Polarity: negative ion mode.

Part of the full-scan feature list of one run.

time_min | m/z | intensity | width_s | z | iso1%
10.60 | 485.274 | 1.5e1 | 5 | - | -
10.60 | 162.987 | 5.8e0 | 5 | - | -
10.61 | 138.866 | 9.1e0 | 4 | - | -
10.61 | 114.943 | 8.1e0 | 5 | - | -
10.62 | 134.897 | 1.5e1 | 4 | - | -
10.62 | 349.240 | 8.6e0 | 3 | - | -
10.63 | 265.150 | 2.1e1 | 5 | - | -
10.63 | 176.829 | 1.5e1 | 6 | - | -
10.63 | 218.859 | 6.1e0 | 6 | - | -
10.64 | 418.969 | 1.8e1 | 4 | - | -
10.64 | 339.207 | 1.5e1 | 4 | - | -
10.65 | 134.878 | 2.1e1 | 4 | - | -
10.65 | 168.983 | 6.1e0 | 3 | - | -
10.65 | 115.921 | 3.5e1 | 30 | - | -
10.65 | 122.895 | 1.3e1 | 4 | - | -
10.65 | 128.930 | 7.1e0 | 4 | - | -
10.65 | 672.008 | 6.1e0 | 6 | - | -
10.66 | 138.872 | 1.4e1 | 3 | - | -
10.67 | 145.928 | 7.8e0 | 3 | - | -
10.68 | 168.834 | 4.4e1 | 2 | - | -
10.68 | 127.870 | 2.9e1 | 12 | - | -
10.69 | 216.858 | 9.7e0 | 4 | - | -
10.70 | 164.835 | 2.5e1 | 10 | - | -
10.71 | 141.867 | 1.8e1 | 10 | - | -
10.71 | 157.868 | 8.6e0 | 4 | - | -
10.71 | 138.866 | 1.6e1 | 4 | - | -
10.71 | 183.013 | 1.1e1 | 5 | - | -
10.71 | 118.929 | 9.1e0 | 8 | - | -
10.71 | 146.938 | 8.1e0 | 8 | - | -
10.74 | 206.971 | 9.1e0 | 6 | - | -
10.74 | 114.930 | 8.1e0 | 7 | - | -
10.75 | 195.811 | 6.9e1 | 53 | - | -
10.76 | 168.839 | 5.1e1 | 8 | - | -
10.76 | 125.874 | 3.6e1 | 6 | - | -
10.76 | 337.206 | 2.0e1 | 5 | - | -
10.77 | 102.951 | 1.1e1 | 4 | - | -
10.77 | 122.896 | 9.1e0 | 6 | - | -
10.79 | 180.862 | 1.3e1 | 6 | - | -
10.79 | 118.993 | 6.1e0 | 6 | - | -
10.80 | 168.835 | 5.6e1 | 6 | - | -
10.80 | 161.868 | 1.4e1 | 3 | - | -
10.80 | 176.834 | 1.1e1 | 5 | - | -
10.80 | 320.733 | 7.1e0 | 4 | - | -
10.81 | 117.927 | 2.1e1 | 21 | - | -
10.81 | 159.872 | 1.0e1 | 9 | - | -
10.81 | 103.923 | 8.1e0 | 5 | - | -
10.81 | 126.883 | 6.9e0 | 5 | - | -
10.82 | 405.269 | 4.1e1 | 3 | - | -
10.82 | 137.008 | 2.5e1 | 13 | - | -
10.82 | 318.733 | 9.1e0 | 4 | - | -
10.84 | 122.893 | 9.1e0 | 4 | - | -
10.85 | 127.872 | 3.3e1 | 8 | - | -
10.85 | 164.839 | 2.0e1 | 5 | - | -
10.85 | 138.877 | 1.4e1 | 3 | - | -
10.87 | 158.846 | 7.6e0 | 6 | - | -
10.87 | 177.837 | 6.1e0 | 5 | - | -
10.87 | 102.946 | 1.9e1 | 6 | - | -
10.89 | 174.826 | 3.5e1 | 6 | - | -
10.90 | 100.930 | 2.0e1 | 28 | - | -
10.90 | 277.175 | 7.1e0 | 5 | - | -
10.91 | 164.842 | 2.0e1 | 4 | - | -
10.92 | 157.867 | 7.1e0 | 4 | - | -
10.92 | 311.164 | 6.1e0 | 3 | - | -
10.93 | 103.919 | 1.0e1 | 5 | - | -
10.93 | 166.834 | 5.9e0 | 4 | - | -
10.93 | 141.872 | 1.5e1 | 8 | - | -
10.93 | 183.013 | 8.1e0 | 6 | - | -
10.94 | 164.837 | 2.6e1 | 10 | - | -
10.95 | 405.264 | 4.3e1 | 9 | - | -
10.95 | 135.899 | 1.1e1 | 4 | - | -
10.95 | 178.976 | 6.7e0 | 9 | - | -
10.96 | 265.149 | 3.4e1 | 4 | - | -
10.96 | 134.879 | 2.2e1 | 3 | - | -
10.98 | 199.805 | 4.8e1 | 20 | - | -
10.99 | 442.174 | 1.2e1 | 3 | - | -
10.99 | 103.923 | 1.0e1 | 10 | - | -
10.99 | 171.836 | 9.1e0 | 4 | - | -
11.00 | 485.281 | 1.4e1 | 10 | - | -
11.00 | 201.801 | 1.3e1 | 4 | - | -
11.00 | 162.980 | 6.1e0 | 4 | - | -
11.01 | 127.869 | 3.0e1 | 15 | - | -
11.02 | 172.834 | 6.8e1 | 6 | - | -
11.02 | 134.883 | 3.0e1 | 4 | - | -
11.02 | 102.947 | 2.0e1 | 7 | - | -
11.03 | 136.872 | 2.8e1 | 6 | - | -
11.03 | 117.930 | 2.0e1 | 5 | - | -
11.03 | 100.935 | 1.4e1 | 4 | - | -
11.03 | 151.876 | 6.1e0 | 3 | - | -
11.04 | 339.198 | 1.9e1 | 7 | - | -
11.04 | 158.844 | 6.1e0 | 6 | - | -
11.05 | 162.985 | 7.9e0 | 3 | - | -
11.06 | 163.858 | 1.3e1 | 2 | - | -
11.06 | 318.721 | 9.1e0 | 3 | - | -
11.06 | 146.934 | 9.0e0 | 4 | - | -
11.06 | 114.941 | 8.1e0 | 4 | - | -
11.07 | 115.920 | 3.7e1 | 15 | - | -
11.08 | 141.867 | 1.4e1 | 9 | - | -
11.09 | 125.877 | 3.9e1 | 4 | - | -
11.09 | 114.937 | 1.8e1 | 3 | - | -
11.09 | 134.981 | 8.6e0 | 4 | - | -
11.09 | 174.833 | 3.4e1 | 5 | - | -
11.09 | 406.260 | 1.0e1 | 3 | - | -
11.09 | 418.960 | 7.0e0 | 3 | - | -
11.10 | 199.807 | 4.5e1 | 9 | - | -
11.10 | 405.265 | 4.2e1 | 4 | - | -
11.10 | 339.202 | 1.7e1 | 4 | - | -
11.10 | 117.926 | 1.7e1 | 4 | - | -
11.10 | 157.863 | 7.8e0 | 2 | - | -
11.11 | 168.836 | 5.5e1 | 14 | - | -
11.11 | 405.271 | 4.3e1 | 14 | - | -
11.11 | 176.828 | 1.1e1 | 6 | - | -
11.11 | 139.870 | 8.1e0 | 2 | - | -
11.12 | 134.882 | 3.0e1 | 4 | - | -
11.13 | 122.896 | 9.0e0 | 11 | - | -
11.14 | 164.842 | 1.8e1 | 5 | - | -
11.15 | 160.844 | 6.3e1 | 8 | - | -
11.15 | 126.882 | 6.1e0 | 4 | - | -
11.15 | 406.274 | 1.4e1 | 4 | - | -
11.16 | 164.834 | 2.5e1 | 4 | - | -
11.16 | 137.011 | 2.4e1 | 5 | - | -
11.16 | 266.149 | 1.0e1 | 3 | - | -
11.16 | 153.872 | 9.5e0 | 4 | - | -
11.16 | 368.972 | 6.1e0 | 4 | - | -
11.17 | 207.838 | 7.1e0 | 5 | - | -
11.18 | 159.870 | 1.0e1 | 4 | - | -
11.18 | 153.877 | 9.7e0 | 4 | - | -
11.18 | 217.865 | 8.1e0 | 5 | - | -
11.18 | 606.255 | 6.1e0 | 4 | - | -
11.20 | 127.873 | 3.2e1 | 13 | - | -
11.20 | 136.876 | 3.2e1 | 10 | - | -
11.20 | 103.920 | 8.1e0 | 6 | - | -
11.20 | 151.874 | 6.1e0 | 6 | - | -
11.20 | 102.914 | 5.6e0 | 9 | - | -
11.20 | 125.874 | 3.6e1 | 11 | - | -
11.20 | 102.948 | 2.0e1 | 4 | - | -
11.20 | 279.170 | 8.1e0 | 3 | - | -
11.21 | 405.264 | 5.5e1 | 6 | - | -
11.21 | 199.804 | 4.1e1 | 10 | - | -
11.21 | 179.852 | 1.0e1 | 4 | - | -
11.22 | 407.251 | 9.1e0 | 6 | - | -
11.23 | 174.834 | 3.0e1 | 3 | - | -
11.23 | 100.934 | 2.2e1 | 9 | - | -
11.26 | 134.875 | 2.4e1 | 4 | - | -
11.26 | 138.872 | 2.0e1 | 7 | - | -
11.26 | 129.868 | 7.7e0 | 11 | - | -
11.26 | 145.933 | 7.1e0 | 6 | - | -
11.28 | 127.870 | 3.4e1 | 6 | - | -
11.28 | 141.870 | 1.6e1 | 3 | - | -
11.28 | 118.992 | 8.1e0 | 6 | - | -
11.28 | 128.878 | 6.1e0 | 3 | - | -
11.29 | 112.980 | 9.1e0 | 5 | - | -
11.30 | 143.868 | 1.5e1 | 4 | - | -
11.30 | 201.806 | 1.3e1 | 4 | - | -
11.30 | 312.737 | 6.1e0 | 4 | - | -
11.31 | 117.926 | 1.7e1 | 4 | - | -
11.31 | 136.873 | 3.6e1 | 6 | - | -
11.31 | 153.866 | 1.0e1 | 5 | - | -
11.31 | 270.862 | 7.1e0 | 5 | - | -
11.31 | 158.850 | 6.1e0 | 5 | - | -
11.32 | 168.837 | 5.9e1 | 18 | - | -
11.32 | 159.868 | 1.4e1 | 4 | - | -
11.32 | 206.822 | 1.0e1 | 4 | - | -
11.33 | 115.920 | 4.1e1 | 43 | - | -
11.33 | 174.829 | 3.5e1 | 3 | - | -
11.35 | 126.877 | 6.3e0 | 3 | - | -
11.37 | 127.868 | 2.5e1 | 6 | - | -
11.37 | 406.274 | 1.8e1 | 7 | - | -
11.38 | 162.839 | 6.7e1 | 89 | - | -
11.38 | 137.008 | 3.1e1 | 51 | - | -
11.38 | 134.895 | 2.2e1 | 3 | - | -
11.38 | 177.844 | 1.2e1 | 9 | - | -
11.38 | 201.798 | 8.1e0 | 4 | - | -
11.38 | 129.873 | 6.1e0 | 4 | - | -
11.39 | 134.986 | 1.0e1 | 6 | - | -
11.41 | 174.827 | 3.3e1 | 7 | - | -
11.41 | 339.202 | 1.4e1 | 6 | - | -
11.42 | 195.812 | 6.9e1 | 28 | - | -
11.42 | 102.910 | 6.8e0 | 5 | - | -
11.42 | 157.861 | 9.1e0 | 9 | - | -
11.42 | 163.869 | 7.3e0 | 12 | - | -
11.43 | 136.874 | 3.1e1 | 5 | - | -
11.43 | 138.871 | 1.8e1 | 7 | - | -
11.43 | 102.950 | 1.7e1 | 5 | - | -
11.43 | 100.935 | 1.3e1 | 8 | - | -
11.44 | 102.947 | 1.9e1 | 11 | - | -
11.44 | 103.916 | 1.0e1 | 4 | - | -
11.44 | 178.869 | 8.1e0 | 4 | - | -
11.45 | 127.870 | 2.6e1 | 8 | - | -
11.45 | 153.870 | 7.5e0 | 2 | - | -
11.46 | 195.809 | 5.9e1 | 7 | - | -
11.46 | 316.730 | 1.3e1 | 5 | - | -
11.46 | 293.173 | 8.5e0 | 6 | - | -
11.48 | 164.839 | 2.4e1 | 10 | - | -
11.49 | 112.987 | 8.1e0 | 6 | - | -
11.50 | 125.873 | 3.6e1 | 15 | - | -
11.50 | 141.866 | 2.2e1 | 8 | - | -
11.50 | 176.831 | 1.5e1 | 6 | - | -
11.50 | 206.824 | 9.8e0 | 5 | - | -
11.50 | 128.878 | 7.1e0 | 6 | - | -
11.52 | 117.929 | 2.4e1 | 5 | - | -
